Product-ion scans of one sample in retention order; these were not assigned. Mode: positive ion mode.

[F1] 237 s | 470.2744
83.0862  7.2, 110.0723  10.2, 126.0920  10.2, 156.0773  7.4, 166.0871  19.3, 180.1022  7.7, 285.1584  8.2, 345.1811  100.0, 346.1859  29.6, 347.1922  8.0

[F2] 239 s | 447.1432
236.0286  3.5, 237.0198  3.4, 301.0292  100.0, 302.0337  15.2, 411.1129  3.3, 430.1079  10.1

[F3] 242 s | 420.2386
83.0845  11.3, 126.0920  7.1, 180.1022  10.4, 207.1138  4.4, 221.1067  5.0, 235.1209  7.3, 236.1248  5.6, 295.1427  100.0, 296.1507  16.1, 301.0952  4.8

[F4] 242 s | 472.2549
108.0406  5.0, 124.0755  8.5, 138.0920  4.8, 168.1012  8.1, 180.1011  100.0, 181.1071  21.2, 253.0398  5.7, 303.1680  17.8, 322.1481  5.1, 347.1615  12.6

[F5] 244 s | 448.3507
128.0701  11.9, 161.1326  4.9, 273.2206  4.1, 428.3136  8.3, 429.3186  3.3, 430.3318  100.0, 431.3347  32.2, 432.3408  6.9

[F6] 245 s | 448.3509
100.0761  7.1, 128.0711  13.7, 161.1329  3.9, 255.2101  4.6, 273.2209  5.8, 430.3315  100.0, 431.3352  38.8, 432.3387  4.5

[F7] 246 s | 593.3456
343.1656  52.0, 344.1725  100.0, 345.1774  24.9, 468.2488  27.2, 469.2545  20.4, 470.2574  5.6

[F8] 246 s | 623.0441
344.1734  11.3, 393.9711  16.4, 455.9868  21.4, 468.2507  40.6, 475.9920  19.3, 477.9894  32.5, 540.0064  100.0, 541.0078  14.1, 558.0168  27.6, 593.3351  24.3

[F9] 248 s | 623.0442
344.1730  18.6, 393.9694  16.8, 415.9743  14.1, 455.9874  16.6, 468.2503  40.7, 475.9977  16.1, 477.9898  36.7, 540.0056  100.0, 558.0164  31.4, 593.3325  39.7

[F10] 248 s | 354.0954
106.0646  6.5, 119.0599  49.8, 136.0749  9.7, 204.0630  6.7, 205.0728  5.6, 236.0350  100.0, 237.0389  9.3, 238.0312  4.6, 238.0976  8.6, 321.1083  15.6

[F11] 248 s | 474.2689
126.0896  10.1, 180.1015  100.0, 181.1056  17.7

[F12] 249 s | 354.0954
106.0651  6.9, 119.0602  56.2, 136.0764  9.4, 152.0165  5.0, 204.0631  6.2, 205.0703  4.6, 236.0352  100.0, 237.0398  8.5, 238.0963  5.0, 321.1077  13.0

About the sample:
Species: Homo sapiens
Instrument: maXis
Preparation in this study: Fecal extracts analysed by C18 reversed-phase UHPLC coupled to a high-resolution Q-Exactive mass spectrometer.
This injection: material: feces; clinical group: Crohn's disease
Study: IBD Severity Part 2 Human Samples
